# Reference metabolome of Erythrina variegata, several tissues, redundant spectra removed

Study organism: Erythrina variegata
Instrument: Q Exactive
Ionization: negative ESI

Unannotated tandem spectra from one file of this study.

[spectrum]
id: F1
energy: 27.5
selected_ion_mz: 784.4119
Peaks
61.9883[100]
277.2169[2]

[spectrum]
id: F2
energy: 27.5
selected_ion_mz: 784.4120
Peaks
61.9883[100]
277.2169[2]

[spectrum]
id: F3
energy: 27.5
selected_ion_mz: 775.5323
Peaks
61.9883[100]

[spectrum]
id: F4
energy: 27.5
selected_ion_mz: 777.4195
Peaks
277.2172[100]
209.1181[77]
201.1132[46]
777.4227[36]
227.1290[18]
253.0919[14]
513.3060[13]
235.0821[11]
278.2201[10]
61.9882[8]

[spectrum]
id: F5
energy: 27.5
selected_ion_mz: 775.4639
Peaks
96.9601[100]
79.9573[3]
269.0454[1]
59.0137[1]

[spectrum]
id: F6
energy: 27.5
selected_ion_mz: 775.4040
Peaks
277.2171[100]
695.4001[51]
721.4132[31]
207.1021[20]
171.1023[19]
225.1137[19]
61.9882[18]
253.0928[13]
199.0975[13]
278.2207[13]

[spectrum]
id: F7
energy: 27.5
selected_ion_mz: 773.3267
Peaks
96.9600[100]
79.9573[4]

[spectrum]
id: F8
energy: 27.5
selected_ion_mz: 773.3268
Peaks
96.9601[100]
79.9573[4]

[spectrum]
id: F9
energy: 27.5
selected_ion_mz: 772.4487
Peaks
61.9883[100]

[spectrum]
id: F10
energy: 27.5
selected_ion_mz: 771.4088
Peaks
61.9881[100]
277.2169[79]
78.9591[66]
293.2119[43]
201.1132[43]
68.9957[29]
223.1344[27]
276.9277[20]
288.1578[19]
505.1454[19]

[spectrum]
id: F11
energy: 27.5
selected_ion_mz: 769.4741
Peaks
213.1494[100]
277.2169[63]
59.0138[16]
253.0926[7]
278.2202[5]
214.1526[5]
449.2401[2]
71.0137[2]
235.0828[2]
101.0244[2]

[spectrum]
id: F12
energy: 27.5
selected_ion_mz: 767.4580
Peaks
211.1338[100]
277.2171[79]
59.0138[16]
278.2198[8]
447.2237[7]
253.0920[7]
183.1388[6]
212.1374[5]
235.0817[2]
71.0138[2]

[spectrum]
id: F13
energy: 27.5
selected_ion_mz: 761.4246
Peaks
277.2171[100]
211.1336[79]
185.1183[72]
761.4244[66]
71.0435[46]
78.9591[31]
603.3028[26]
71.0469[20]

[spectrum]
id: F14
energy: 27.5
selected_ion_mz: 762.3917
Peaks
61.9883[100]

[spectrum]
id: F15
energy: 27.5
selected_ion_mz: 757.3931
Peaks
277.2163[100]
757.3961[86]
721.4127[47]
75.0084[36]
225.1123[36]
61.9883[35]
88.9882[33]
278.2196[20]
614.0027[16]
152.9943[15]

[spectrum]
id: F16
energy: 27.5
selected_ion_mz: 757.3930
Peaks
757.3922[100]
225.1128[49]
721.4161[49]
277.2158[43]
461.2026[27]
61.9880[25]
78.9591[19]
88.9881[16]
278.2209[15]
356.8148[15]

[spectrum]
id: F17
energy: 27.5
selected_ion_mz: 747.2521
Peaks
59.0138[100]
614.2015[79]
747.2519[61]
615.2034[19]
526.1505[13]
512.1348[10]
646.1897[10]
687.2292[5]
473.1845[5]
527.1531[5]

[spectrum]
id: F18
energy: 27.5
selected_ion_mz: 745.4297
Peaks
283.2646[100]
277.2191[86]
213.1491[77]
562.2853[74]
193.9336[67]

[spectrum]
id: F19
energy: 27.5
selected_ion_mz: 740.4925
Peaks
61.9883[100]
122.0247[5]
740.4897[2]
680.5034[1]

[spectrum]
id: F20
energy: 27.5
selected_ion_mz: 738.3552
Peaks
61.9883[100]
399.1399[1]

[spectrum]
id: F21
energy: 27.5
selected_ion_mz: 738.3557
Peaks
61.9883[100]
209.1181[1]
293.2120[1]

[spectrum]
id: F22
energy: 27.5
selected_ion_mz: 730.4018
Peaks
61.9883[100]

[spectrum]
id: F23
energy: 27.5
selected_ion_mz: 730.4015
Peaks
61.9883[100]
171.1026[1]

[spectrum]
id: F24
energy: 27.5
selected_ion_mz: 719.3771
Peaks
629.2079[100]
61.9882[86]
171.1024[52]
293.2126[50]
719.3824[41]
152.9959[37]
566.5582[33]
553.1949[29]
542.6768[27]
478.4987[26]

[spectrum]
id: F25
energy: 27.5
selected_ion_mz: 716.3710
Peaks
61.9883[100]
399.1402[1]

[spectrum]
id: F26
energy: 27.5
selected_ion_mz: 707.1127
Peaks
96.9601[100]
79.9573[3]
609.1453[3]

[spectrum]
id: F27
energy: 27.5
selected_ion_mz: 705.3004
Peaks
96.9601[100]
79.9573[3]
225.1132[3]
59.0138[2]
207.1024[2]
243.1234[2]
99.0088[2]
71.0138[1]
513.2702[1]
101.0241[1]

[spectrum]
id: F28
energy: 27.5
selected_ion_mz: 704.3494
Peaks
61.9883[100]

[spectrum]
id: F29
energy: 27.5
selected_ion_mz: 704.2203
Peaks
61.9883[100]
59.0138[5]
558.1910[3]
644.2284[1]
484.1538[1]

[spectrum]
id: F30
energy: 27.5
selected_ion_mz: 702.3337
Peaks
61.9883[100]
